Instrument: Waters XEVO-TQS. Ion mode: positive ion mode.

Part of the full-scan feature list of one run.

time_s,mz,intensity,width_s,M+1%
454,432.698,8.0e5,41,-
454,149.996,6.0e5,32,-
454,253.069,5.5e5,32,-
454,489.733,4.1e5,19,-
454,199.229,3.4e5,25,-
457,507.848,1.7e6,25,-
457,492.934,6.7e5,28,-
457,140.265,5.6e5,16,-
457,536.973,5.3e5,22,-
460,422.456,1.1e6,35,-
460,395.378,1.1e6,28,-
460,118.817,3.9e5,47,-
460,385.840,3.3e5,28,-
463,508.296,1.5e6,19,-
463,394.674,8.1e5,51,-
463,466.049,6.0e5,47,-
463,422.712,4.5e5,25,-
466,199.805,5.1e5,28,-
466,313.950,3.5e5,25,-
466,514.569,2.4e5,22,-
469,164.017,7.4e5,16,-
469,514.762,7.0e5,47,-
469,157.615,5.8e5,38,-
469,395.826,5.8e5,22,-
473,507.784,1.6e6,19,-
473,140.201,8.3e5,22,-
473,432.762,5.5e5,28,-
473,508.488,3.8e5,19,-
473,564.690,3.7e5,19,-
476,269.074,1.1e6,22,-
479,268.946,7.7e5,16,-
479,423.224,6.0e5,44,-
479,514.506,5.1e5,19,-
479,358.633,3.5e5,19,-
482,433.018,1.1e6,22,-
482,493.382,9.6e5,25,-
482,279.253,9.1e5,22,-
482,269.202,7.9e5,38,-
482,514.954,6.8e5,25,-
482,161.905,4.5e5,51,-
482,162.161,3.3e5,28,-
485,429.753,7.7e5,19,-
485,506.312,7.5e5,44,-
485,269.138,6.8e5,19,-
485,438.843,4.1e5,19,-
488,507.528,1.4e6,19,-
488,514.634,6.7e5,41,-
488,507.336,5.1e5,19,-
488,515.210,5.1e5,32,-
488,358.761,4.9e5,19,-
488,489.925,4.3e5,22,-
488,231.047,3.9e5,22,-
492,514.698,9.3e5,32,-
492,492.934,6.2e5,44,-
492,279.317,5.9e5,16,-
492,268.626,4.2e5,19,-
492,423.032,3.7e5,32,-
492,508.680,2.5e5,16,-
495,492.998,1.3e6,25,-
495,394.866,1.0e6,25,-
495,278.805,5.4e5,44,-
495,515.018,5.2e5,44,-
495,166.962,4.8e5,28,-
495,148.780,4.6e5,22,-
495,432.506,3.3e5,28,-
495,436.987,3.0e5,22,-
498,394.994,1.2e6,35,-
498,394.610,7.6e5,22,-
498,180.855,4.8e5,38,-
498,367.019,3.3e5,35,-
498,179.062,3.1e5,28,-
501,395.250,1.6e6,28,-
501,394.930,1.5e6,25,-
504,433.082,1.4e6,22,-
504,493.062,1.0e6,25,-
504,466.305,9.1e5,32,-
504,465.793,8.6e5,38,-
504,432.890,8.3e5,16,-
504,200.189,6.7e5,22,-
504,166.770,5.7e5,38,-
504,396.018,5.2e5,25,-
504,492.614,5.1e5,54,-
504,268.562,4.5e5,54,-
504,432.634,4.2e5,44,-
504,367.211,3.6e5,32,-
507,515.082,4.6e5,32,-
507,436.859,3.7e5,32,-
507,423.352,2.6e5,22,-
510,466.241,9.6e5,25,-
510,120.226,5.8e5,44,-
510,230.599,3.5e5,35,-
510,191.162,2.5e5,22,-
514,465.985,6.4e5,41,-
514,139.561,5.8e5,32,-
514,199.997,5.4e5,35,-
514,161.969,4.8e5,19,-
514,512.969,4.2e5,32,-
514,508.424,4.1e5,25,-
517,395.186,1.1e6,25,-
517,230.855,9.9e5,28,-
517,493.126,6.4e5,54,-
517,167.282,5.7e5,28,-
517,120.034,4.6e5,57,-
517,508.488,4.5e5,19,-
517,269.266,4.0e5,22,-
520,269.074,1.0e6,35,-
520,466.177,8.6e5,51,-
520,514.569,7.0e5,47,-
520,279.317,6.2e5,16,-
520,140.265,4.4e5,19,-
520,422.712,3.7e5,35,-
520,145.131,3.2e5,32,-
523,515.146,7.1e5,41,-
523,492.998,5.7e5,85,-
523,432.570,5.1e5,19,-
523,498.823,4.8e5,32,-
523,421.624,3.6e5,32,-
523,359.402,3.2e5,25,-
526,421.752,7.9e5,32,-
526,466.049,5.8e5,41,-
526,166.706,3.6e5,22,-
529,278.741,9.6e5,32,-
529,166.834,4.9e5,19,-
529,433.146,4.7e5,13,-
529,505.800,4.7e5,38,-
529,396.274,3.9e5,57,-
529,139.625,3.8e5,85,-
529,358.761,3.2e5,28,-
529,161.649,3.1e5,25,-
529,564.370,3.1e5,22,-
533,117.601,1.1e6,35,-
533,433.018,8.8e5,22,-
533,465.857,6.9e5,22,-
533,490.885,6.2e5,44,-
533,118.497,5.8e5,51,-
533,149.228,5.6e5,51,-
533,148.844,5.6e5,32,-
533,190.842,5.0e5,25,-
533,231.367,3.7e5,19,-
533,509.577,3.3e5,32,-
533,602.840,2.9e5,32,-
536,117.665,2.7e6,19,-
536,278.869,7.4e5,28,-
536,508.296,6.4e5,25,-
536,149.164,6.1e5,22,-
536,507.528,4.7e5,73,-
536,139.753,4.4e5,28,-
536,466.497,4.0e5,28,-
539,493.254,7.2e5,177,-
539,500.679,6.3e5,32,-
539,167.154,6.1e5,19,-
539,148.972,6.0e5,44,-
539,230.727,4.8e5,32,-
542,395.314,1.5e6,41,-
542,596.631,6.9e5,22,-
542,423.160,6.6e5,19,-
542,119.137,5.1e5,28,-
542,269.138,4.6e5,22,-
542,430.329,3.7e5,13,-
542,430.393,3.0e5,32,-
545,230.663,9.1e5,32,-
545,167.026,8.6e5,38,-
545,231.239,8.1e5,9,-
545,279.061,8.1e5,89,-
545,508.232,6.8e5,16,-
545,493.318,6.6e5,16,-
545,278.805,3.9e5,38,-
548,118.369,2.4e6,38,-
548,118.881,4.3e5,25,-
548,190.650,3.0e5,22,-
552,507.464,1.2e6,38,-
552,493.190,7.7e5,57,-
552,358.953,7.3e5,9,-
552,359.146,7.0e5,60,-
552,493.446,4.9e5,25,-
552,138.792,4.0e5,28,-
552,433.210,3.6e5,85,-
552,149.356,2.8e5,32,-
555,514.826,1.2e6,9,-
555,514.890,8.8e5,19,-
555,457.151,8.7e5,28,-
555,268.818,5.9e5,82,-
555,230.791,5.8e5,44,-
555,359.082,5.3e5,13,-
558,268.882,7.9e5,16,-
558,395.442,7.4e5,25,-
558,508.104,6.7e5,32,-
558,139.945,6.3e5,57,-
558,514.442,5.2e5,79,-
558,509.001,5.0e5,51,-
558,148.652,4.8e5,22,-
558,395.954,4.7e5,22,-
558,530.636,3.7e5,35,-
558,435.002,3.4e5,16,-
561,514.762,9.8e5,28,-
561,493.638,6.6e5,28,-
561,465.729,5.3e5,25,-
561,430.009,4.7e5,54,-
561,468.929,4.3e5,22,-
561,422.712,3.8e5,13,-
564,395.570,6.9e5,28,-
564,268.690,5.8e5,38,-
564,166.962,5.4e5,73,-
564,422.520,5.2e5,104,-
564,119.009,3.7e5,19,-
567,492.806,1.1e6,60,-
567,466.369,8.9e5,66,-
567,161.905,6.5e5,16,-
567,139.881,5.3e5,79,-
567,423.032,4.7e5,44,-
567,180.855,4.3e5,25,-
571,279.189,8.4e5,16,-
571,515.146,7.8e5,28,-
571,278.677,7.2e5,35,-
571,492.678,6.7e5,25,-
571,166.834,6.3e5,32,-
571,466.433,4.8e5,16,-
574,230.983,8.7e5,19,-
574,120.098,6.4e5,47,-
574,358.697,6.0e5,35,-
574,148.716,4.7e5,19,-
574,269.266,3.5e5,25,-
577,432.698,6.8e5,13,-
577,465.664,6.7e5,22,-
577,505.800,6.3e5,19,-
580,278.933,7.4e5,16,-
580,269.010,6.7e5,22,-
580,489.797,5.3e5,25,-
580,191.226,4.9e5,19,-
580,530.892,4.6e5,25,-
580,432.570,4.0e5,92,-
583,149.036,9.0e5,19,-
583,507.656,8.9e5,25,-
583,465.793,6.5e5,16,-
583,535.757,6.2e5,19,-
583,167.154,5.1e5,44,-
583,493.894,5.0e5,35,-
583,505.672,4.1e5,22,-
583,178.998,3.7e5,44,-
586,421.944,1.5e6,22,-
586,422.264,1.3e6,32,-
586,148.908,1.0e6,28,-
586,278.805,7.0e5,25,-
586,514.569,5.6e5,32,-
586,140.073,5.1e5,44,-
586,564.050,5.0e5,35,-
590,422.328,1.4e6,13,-
590,466.049,1.1e6,25,-
590,448.829,7.1e5,44,-
590,179.254,6.4e5,44,-
590,191.034,6.2e5,19,-
590,359.082,4.8e5,35,-
590,285.207,2.8e5,22,-
590,515.338,2.4e5,22,-
593,268.882,7.9e5,28,-
593,422.840,7.3e5,51,-
593,140.137,5.6e5,41,-
593,359.274,4.7e5,19,-
593,118.881,3.2e5,32,-
596,514.377,8.6e5,25,-
596,269.138,5.5e5,54,-
596,268.626,4.5e5,22,-
596,421.624,4.3e5,38,-
599,492.742,6.3e5,85,-
599,358.890,5.9e5,32,-
599,279.125,4.6e5,38,-
599,278.741,4.2e5,35,-
599,268.498,3.3e5,41,-
602,422.072,1.4e6,47,-
602,514.826,9.9e5,19,-
602,231.047,9.1e5,19,-
602,119.970,5.6e5,44,-
602,359.210,5.0e5,38,-
602,515.210,4.1e5,120,-
605,394.930,1.8e6,13,-
605,149.164,8.7e5,79,-
605,167.026,4.5e5,44,-
605,139.817,4.4e5,35,-
605,432.826,4.1e5,28,-
609,514.954,1.0e6,22,-
609,395.506,8.8e5,28,-
609,191.098,8.7e5,28,-
609,432.954,7.6e5,19,-
609,514.698,6.6e5,38,-
609,358.953,5.5e5,19,-
609,433.082,4.3e5,25,-
609,501.063,4.2e5,35,-
612,394.674,1.3e6,19,-
612,465.985,8.6e5,66,-
612,179.126,7.5e5,32,-
612,231.303,6.1e5,28,-
612,564.242,5.3e5,22,-
612,465.664,5.2e5,28,-
612,492.614,4.5e5,41,-
615,433.018,1.1e6,35,-
615,149.100,7.6e5,22,-
615,432.762,7.1e5,63,-
615,407.221,6.9e5,32,-
615,514.506,6.2e5,28,-
615,278.869,4.2e5,101,-
618,230.855,1.4e6,22,-
618,119.906,8.2e5,44,-
618,149.292,8.1e5,32,-
618,578.004,3.1e5,22,-
621,118.433,2.4e6,25,-
621,181.175,7.6e5,16,-
621,510.025,6.6e5,32,-
621,166.642,5.7e5,70,-
621,395.890,3.9e5,38,-
621,230.663,3.5e5,22,-
621,436.987,3.2e5,32,-
624,466.113,1.9e6,19,-
624,139.753,5.3e5,76,-
624,148.716,4.5e5,38,-
624,423.160,4.4e5,25,-
628,466.433,8.0e5,19,-
628,422.904,6.4e5,22,-
628,489.797,5.4e5,35,-
628,422.840,4.8e5,16,-
628,252.685,3.0e5,28,-
631,395.186,1.6e6,13,-
631,359.338,7.3e5,25,-
631,230.727,7.2e5,25,-
631,162.289,6.7e5,22,-
631,465.729,6.0e5,22,-
631,492.934,5.4e5,57,-
634,417.143,6.8e5,19,-
634,167.218,3.9e5,60,-
634,436.731,3.6e5,32,-
637,515.018,7.4e5,28,-
637,423.032,6.7e5,35,-
637,491.845,4.7e5,28,-
637,268.882,4.4e5,25,-
640,359.146,8.4e5,25,-
640,230.983,7.6e5,13,-
640,166.962,7.3e5,41,-
640,268.690,6.1e5,38,-
640,278.933,6.1e5,35,-
640,423.096,5.4e5,19,-
640,120.290,4.1e5,25,-
640,191.034,3.8e5,32,-
640,565.138,3.0e5,25,-
643,231.175,7.0e5,63,-
647,421.752,9.9e5,70,-
647,394.802,9.6e5,41,-
647,166.770,7.4e5,32,-
647,514.890,7.2e5,73,-
647,596.951,4.3e5,44,-
650,433.082,8.2e5,22,-
650,180.791,4.6e5,32,-
650,178.614,4.0e5,16,-
650,430.137,3.2e5,57,-
650,268.818,3.0e5,41,-
653,422.328,1.5e6,16,-
653,269.074,6.4e5,22,-
653,508.040,5.6e5,32,-
653,269.010,4.8e5,22,-
653,422.520,4.2e5,25,-
656,422.136,1.2e6,19,-
656,422.392,8.1e5,44,-
656,514.506,8.0e5,41,-
656,180.855,6.7e5,38,-
656,507.592,6.6e5,32,-
656,120.226,6.5e5,38,-
656,515.146,5.9e5,28,-
656,120.034,5.0e5,19,-
656,269.202,3.3e5,32,-
659,421.944,1.3e6,41,-
659,120.162,9.4e5,73,-
659,465.921,9.0e5,16,-
659,279.125,5.3e5,47,-
659,422.712,4.7e5,25,-
659,422.776,3.2e5,19,-
662,432.890,9.7e5,28,-
662,395.890,6.5e5,22,-
662,179.254,4.1e5,28,-
666,432.826,8.1e5,22,-
666,149.100,7.9e5,38,-
666,279.317,7.4e5,41,-
666,394.610,6.7e5,155,-
666,493.958,6.3e5,28,-
666,178.934,5.6e5,54,-
666,166.706,5.5e5,73,-
666,162.161,5.5e5,35,-
666,119.778,5.1e5,63,-
669,515.082,6.8e5,19,-
669,386.032,6.3e5,38,-
669,431.162,5.3e5,28,-
669,359.274,5.2e5,60,-
669,489.605,4.9e5,28,-
669,148.716,4.0e5,19,-
669,596.823,3.7e5,38,-
672,231.047,1.5e6,19,-
672,279.061,7.2e5,32,-
672,514.569,7.0e5,19,-
672,162.225,6.1e5,32,-
672,167.090,5.6e5,57,-
672,456.703,5.4e5,25,-
672,432.634,5.3e5,57,-
672,161.905,5.0e5,38,-
